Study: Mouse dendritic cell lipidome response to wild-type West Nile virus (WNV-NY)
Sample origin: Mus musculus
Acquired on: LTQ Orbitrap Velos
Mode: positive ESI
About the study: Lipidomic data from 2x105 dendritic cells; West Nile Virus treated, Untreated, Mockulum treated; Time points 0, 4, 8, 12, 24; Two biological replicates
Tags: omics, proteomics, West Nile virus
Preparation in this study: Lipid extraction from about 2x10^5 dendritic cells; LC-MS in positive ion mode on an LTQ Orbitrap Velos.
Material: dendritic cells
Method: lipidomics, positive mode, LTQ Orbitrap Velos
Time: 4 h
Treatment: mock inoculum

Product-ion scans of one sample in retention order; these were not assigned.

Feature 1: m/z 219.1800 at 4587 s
95.050:0.055
105.046:0.064
141.002:0.406
203.145:0.019
219.176:1.000

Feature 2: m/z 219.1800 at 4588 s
121.116:0.077
141.001:1.000
145.140:0.098
149.171:0.219
161.112:0.079
163.182:0.320
176.157:0.030
201.169:0.551
201.951:0.170

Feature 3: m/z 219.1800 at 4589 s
89.083:0.049
121.048:0.158
125.064:0.057
141.053:1.000
142.072:0.047
145.115:0.182
149.194:0.049
163.163:0.140
175.186:0.031
177.076:0.132
201.166:0.250
202.058:0.108
203.211:0.072

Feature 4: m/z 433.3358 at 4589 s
98.985:1.000
123.954:0.031
147.119:0.218
149.025:0.875
208.956:0.069
210.952:0.094
223.053:0.046
245.000:0.352
321.031:0.177
377.095:0.217
377.796:0.034
409.996:0.045

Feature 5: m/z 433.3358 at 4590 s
85.074:0.288
99.128:0.264
127.011:0.736
140.074:0.039
141.115:0.707
149.023:0.232
163.118:0.026
167.059:0.028
177.147:0.039
189.149:0.021
193.085:0.021
208.961:0.039
210.973:0.120
215.090:0.067
245.046:0.039
275.097:1.000
279.107:0.089
280.220:0.022
285.777:0.022
289.108:0.893
289.806:0.043
293.223:0.373
307.141:0.309
319.038:0.099
320.892:0.858
322.902:0.664
323.931:0.095
335.282:0.036
344.085:0.027
377.068:0.534
391.376:0.050
414.481:0.056
415.437:0.344
416.285:0.155

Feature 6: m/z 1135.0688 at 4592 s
269.207:0.034
297.336:0.050
311.232:0.061
325.345:0.052
339.402:0.082
353.390:0.096
381.454:0.104
395.404:0.127
423.507:0.286
451.502:0.266
493.595:0.065
507.583:0.215
665.698:0.114
679.606:0.061
693.740:0.296
707.783:0.069
721.679:0.414
735.838:0.053
749.721:0.445
763.778:0.170
777.801:0.164
791.871:0.141
805.752:0.140
819.868:0.254
833.241:0.046
833.962:0.849
847.807:0.188
861.862:1.000
875.892:0.257
889.903:0.438
904.006:0.172
918.004:0.141
932.092:0.097
960.046:0.058
1116.314:0.039
1117.384:0.057

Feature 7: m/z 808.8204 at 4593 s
311.304:0.085
339.341:0.127
353.388:0.067
367.387:0.288
381.377:0.065
395.419:0.376
423.459:1.000
451.512:0.588
465.538:0.106
479.561:0.410
493.559:0.086
507.575:0.239
521.592:0.050
535.587:0.195
537.585:0.046
549.628:0.037
791.034:0.031
791.920:0.044

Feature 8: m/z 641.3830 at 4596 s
149.195:0.070
194.987:0.938
271.262:0.064
283.355:0.058
340.139:0.099
371.233:0.098
377.340:0.055
379.341:0.059
410.698:0.062
437.450:0.073
463.729:0.054
483.405:0.082
500.597:0.062
515.826:0.131
520.867:0.074
528.411:0.085
529.542:0.106
531.734:0.067
548.183:0.078
549.752:0.073
567.278:0.079
581.467:0.393
583.652:0.095
584.597:0.188
585.405:0.289
591.709:0.080
596.468:0.066
598.508:0.136
599.797:0.180
605.707:0.098
606.688:0.193
613.466:0.102
614.760:0.054
622.650:0.328
623.627:1.000
624.389:0.971

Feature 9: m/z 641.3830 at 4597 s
137.056:0.074
151.106:0.099
193.199:0.075
195.035:0.893
195.926:0.054
231.190:0.060
283.311:0.158
340.236:0.151
341.329:0.071
384.195:0.065
389.178:0.236
435.433:0.080
441.504:0.071
470.317:0.054
499.611:0.081
525.616:0.051
528.625:0.055
531.803:0.080
536.442:0.068
553.613:0.109
564.466:0.085
571.667:0.068
581.628:0.121
583.514:0.116
584.546:0.124
585.569:0.279
591.887:0.077
595.953:0.098
599.459:0.057
605.442:0.079
609.627:0.087
614.792:0.051
619.529:0.060
622.651:0.447
623.693:1.000
624.550:0.719

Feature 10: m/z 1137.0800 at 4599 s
339.421:0.109
381.443:0.138
395.392:0.138
423.458:0.186
424.482:0.149
452.495:0.226
480.585:0.184
481.554:0.124
507.703:0.174
509.596:0.116
536.713:0.119
666.835:0.203
667.733:0.126
694.751:0.264
695.836:0.232
722.774:0.174
723.788:0.383
750.725:0.338
751.776:0.218
778.829:0.125
779.889:0.147
793.613:0.115
807.869:0.139
834.080:0.187
834.914:0.594
835.916:0.919
862.210:0.128
863.072:0.584
863.933:1.000
877.959:0.133
890.954:0.249
892.011:0.480
906.098:0.146
1118.277:0.168
1119.331:0.421
1120.395:0.133

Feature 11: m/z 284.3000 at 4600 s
102.101:0.023
144.184:0.029
150.178:0.025
158.188:0.026
165.157:0.026
171.212:0.021
178.176:0.021
179.195:0.021
192.225:0.037
199.188:0.026
200.244:0.035
227.267:0.031
248.294:0.217
249.299:0.498
256.314:0.023
266.253:0.488
267.253:1.000
268.175:0.020
284.297:0.141

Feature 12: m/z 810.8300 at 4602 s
312.379:0.080
339.387:0.137
340.413:0.205
353.378:0.044
354.419:0.078
368.422:0.364
382.441:0.076
395.398:0.225
396.417:0.486
397.469:0.295
410.491:0.087
423.450:0.476
424.454:1.000
425.501:0.606
451.473:0.282
452.476:0.633
453.457:0.451
466.525:0.163
467.525:0.065
479.529:0.247
480.508:0.553
493.656:0.066
494.714:0.105
495.526:0.123
507.579:0.063
508.596:0.292
509.532:0.364
522.606:0.100
523.593:0.166
536.785:0.129
537.560:0.434
550.818:0.052
551.589:0.162
565.511:0.093
792.773:0.188
793.685:0.245

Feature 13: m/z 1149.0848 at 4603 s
283.266:0.109
297.284:0.119
325.377:0.113
339.340:0.100
353.375:0.131
367.418:0.203
381.361:0.171
395.467:0.192
409.416:0.135
423.466:0.485
437.505:0.256
451.484:0.554
493.543:0.174
507.662:0.254
535.596:0.096
679.755:0.319
707.629:0.460
721.843:0.093
735.698:0.693
749.678:0.279
763.806:0.981
777.831:0.236
791.827:0.552
805.870:0.349
819.877:0.492
833.836:0.456
847.838:0.761
861.907:0.470
875.941:1.000
889.989:0.448
903.993:0.323
917.932:0.210
932.050:0.179
960.009:0.099
1130.347:0.095
1131.306:0.135

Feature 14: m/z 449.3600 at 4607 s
109.080:0.059
137.093:0.034
141.092:0.899
142.073:0.765
143.091:0.218
149.121:0.034
150.146:0.033
151.148:0.108
168.108:0.032
179.205:0.053
193.094:0.032
209.214:0.032
245.235:0.064
277.197:0.034
281.141:0.033
289.095:0.483
290.187:1.000
291.132:0.656
291.825:0.079
295.138:0.040
307.178:0.079
308.200:0.219
309.228:0.484
319.311:0.069
324.108:0.055
351.405:0.045
383.436:0.033
389.223:0.244
391.350:0.046
392.307:0.072
393.115:0.061
413.442:0.125
415.272:0.067
431.257:0.708
432.242:0.147
433.217:0.043

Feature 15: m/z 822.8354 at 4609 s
297.372:0.030
311.320:0.042
325.319:0.199
367.413:0.160
395.435:0.296
409.450:0.755
410.372:0.020
423.479:0.782
437.522:0.879
451.532:0.985
465.549:0.429
479.527:1.000
493.669:0.367
507.547:0.769
521.629:0.188
523.613:0.099
535.738:0.408
537.564:0.027
549.633:0.291
550.643:0.028
551.696:0.222
563.690:0.071
565.669:0.024
577.743:0.082
762.864:0.020
804.583:0.046
805.640:0.121

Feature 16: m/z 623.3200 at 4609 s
117.011:0.027
142.068:0.008
147.118:0.054
148.122:0.027
165.033:0.008
176.807:0.008
186.967:0.006
189.165:0.014
190.170:0.012
239.049:0.017
245.001:0.043
247.001:0.009
266.938:0.009
272.209:0.012
276.706:0.007
279.115:0.013
280.120:0.013
295.113:0.015
296.113:0.009
309.799:0.008
321.032:0.014
361.097:0.015
365.438:0.009
377.096:0.036
378.099:0.028
379.099:0.011
399.434:0.008
417.162:0.015
433.159:0.173
434.162:0.316
435.164:0.131
503.867:0.007
510.197:0.014
623.323:1.000

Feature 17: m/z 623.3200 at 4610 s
215.229:0.026
216.131:0.030
241.177:0.024
242.212:0.037
243.249:0.043
271.162:0.050
272.300:0.070
273.192:0.050
279.227:0.034
280.166:0.024
281.144:0.022
335.225:0.060
336.202:0.078
337.204:0.062
361.038:0.148
377.109:0.021
387.262:0.036
417.184:1.000
417.887:0.021
433.179:0.138
434.147:0.183
435.260:0.069
454.231:0.033
455.244:0.041
509.362:0.045
510.242:0.158
511.217:0.295
565.180:0.032
566.369:0.221
567.294:0.988
568.368:0.025
605.648:0.044

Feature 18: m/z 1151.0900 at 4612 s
423.454:0.513
424.505:0.464
438.722:0.294
465.542:0.279
479.579:0.429
480.555:0.403
508.594:0.268
536.794:0.477
680.742:0.533
681.749:0.445
709.101:0.828
709.907:0.579
723.793:0.298
736.683:0.475
737.843:0.719
750.540:0.317
763.704:0.302
764.870:0.650
793.982:0.536
806.894:0.318
807.946:0.491
821.009:0.334
821.933:0.622
836.131:0.353
848.008:0.270
848.963:0.557
849.951:0.670
863.668:0.431
877.095:0.260
877.934:0.473
891.052:0.358
906.067:0.615
934.197:0.249
948.181:0.251
1133.317:1.000
1134.309:0.383

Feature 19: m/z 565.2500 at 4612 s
95.087:0.023
215.145:0.047
223.054:0.029
271.208:0.068
279.117:0.076
281.298:0.453
282.282:0.788
299.309:1.000
309.329:0.436
310.313:0.865
327.340:0.972
335.181:0.052
377.096:0.021
453.127:0.054
509.191:0.143
547.561:0.047
565.254:0.144

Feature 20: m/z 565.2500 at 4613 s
215.181:0.033
271.223:0.049
279.118:0.032
281.319:0.875
282.277:0.205
299.323:0.274
309.340:1.000
310.387:0.168
327.328:0.358
335.168:0.104
453.229:0.061
490.757:0.021
509.204:0.545
509.878:0.032
510.746:0.033
546.691:0.022
547.658:0.240

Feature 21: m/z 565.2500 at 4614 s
215.256:0.036
271.189:0.079
279.184:0.031
281.347:0.913
282.323:0.256
309.352:1.000
310.289:0.238
327.367:0.373
335.215:0.096
453.196:0.060
509.248:0.590
510.550:0.035
546.833:0.030
547.676:0.261
548.561:0.020

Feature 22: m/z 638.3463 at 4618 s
147.118:0.020
337.027:0.053
338.030:0.026
393.090:0.115
394.094:0.090
470.126:0.025
525.185:0.100
526.188:0.332
581.247:0.142
582.252:1.000

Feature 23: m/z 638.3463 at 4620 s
526.341:0.029
581.353:0.157
582.315:1.000
583.331:0.022
621.327:0.123

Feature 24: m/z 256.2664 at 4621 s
69.073:0.033
71.095:0.048
88.100:0.283
102.127:0.230
124.064:0.033
130.081:0.091
151.084:0.102
153.122:0.061
158.188:0.119
169.041:0.140
180.028:0.358
181.036:0.055
182.170:0.039
185.107:0.037
194.098:0.043
195.132:0.209
196.215:0.291
197.050:0.053
199.247:0.056
212.262:0.138
214.204:0.106
220.199:0.031
221.074:0.034
224.228:0.044
228.280:0.167
238.241:1.000
239.300:0.263
239.965:0.043

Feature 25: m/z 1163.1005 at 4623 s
325.325:0.040
339.376:0.035
367.429:0.069
381.443:0.063
395.458:0.087
409.461:0.052
423.417:0.230
437.449:0.088
451.490:0.247
479.511:0.234
521.670:0.028
535.741:0.073
665.658:0.056
693.663:0.176
707.712:0.123
721.728:0.230
735.702:0.072
749.747:0.266
763.865:0.114
777.704:0.361
791.895:0.098
805.903:0.226
819.808:0.110
833.856:0.196
847.756:0.213
861.956:1.000
875.927:0.122
889.936:0.869
904.039:0.154
917.931:0.142
931.935:0.132
945.805:0.029
959.980:0.069
973.937:0.034
1144.434:0.027
1145.397:0.029

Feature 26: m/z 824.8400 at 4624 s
326.406:0.183
353.421:0.411
354.368:0.716
367.340:0.161
368.443:0.173
381.377:0.353
382.347:0.524
383.414:0.223
396.424:0.213
409.382:0.207
410.464:0.404
411.492:0.165
423.499:0.182
424.441:0.437
425.434:0.307
437.487:0.180
438.483:0.478
439.413:0.276
451.439:0.323
452.498:0.697
453.514:0.417
479.520:0.262
480.506:0.768
481.558:0.548
493.663:0.151
494.533:0.322
507.579:0.299
508.571:1.000
509.538:0.947
522.611:0.164
523.514:0.199
536.669:0.436
537.679:0.501
551.588:0.637
565.623:0.200
806.993:0.207

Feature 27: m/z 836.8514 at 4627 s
311.283:0.027
339.409:0.064
353.403:0.037
367.365:0.169
395.428:0.316
409.477:0.056
423.449:0.702
437.444:0.070
451.486:1.000
465.534:0.083
479.539:0.575
493.576:0.103
507.600:0.385
521.648:0.065
535.671:0.113
549.682:0.038
563.611:0.100
565.644:0.028
577.724:0.024
819.562:0.027

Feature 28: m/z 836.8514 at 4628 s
339.352:0.050
367.396:0.202
381.399:0.054
395.403:0.316
396.007:0.030
409.502:0.071
423.466:0.701
437.481:0.071
451.489:1.000
479.548:0.621
493.550:0.128
507.565:0.377
521.533:0.068
535.600:0.104
549.594:0.026
563.721:0.075
819.785:0.026

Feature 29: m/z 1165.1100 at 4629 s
410.387:0.091
423.499:0.112
451.457:0.290
452.428:0.287
507.724:0.154
536.748:0.155
695.208:0.118
709.803:0.093
721.740:0.171
722.712:0.096
723.870:0.140
749.890:0.122
750.824:0.122
751.747:0.338
777.570:0.106
778.844:0.158
779.919:0.267
806.957:0.148
820.889:0.091
834.955:0.123
835.887:0.122
848.731:0.121
849.958:0.106
861.914:0.141
863.045:0.796
863.932:0.967
877.944:0.154
890.093:0.114
891.004:0.693
892.016:1.000
904.990:0.089
919.012:0.091
919.930:0.220
947.961:0.089
1146.417:0.144
1147.321:0.197

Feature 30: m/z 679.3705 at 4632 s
182.176:0.049
184.178:0.050
281.271:0.065
299.265:0.074
304.192:0.062
336.210:0.058
353.853:0.083
383.264:0.082
391.448:0.052
395.431:0.076
409.481:0.050
431.363:0.075
445.546:0.055
452.187:0.049
494.384:0.054
504.655:0.073
530.956:0.068
536.530:0.049
549.605:0.066
561.636:0.083
581.343:0.057
587.388:0.075
591.677:0.054
595.304:0.057
603.439:0.080
605.705:0.050
607.631:0.049
617.735:0.077
620.125:0.058
622.197:0.079
623.573:0.143
637.640:0.074
650.702:0.049
660.742:0.145
661.723:0.629
662.606:1.000
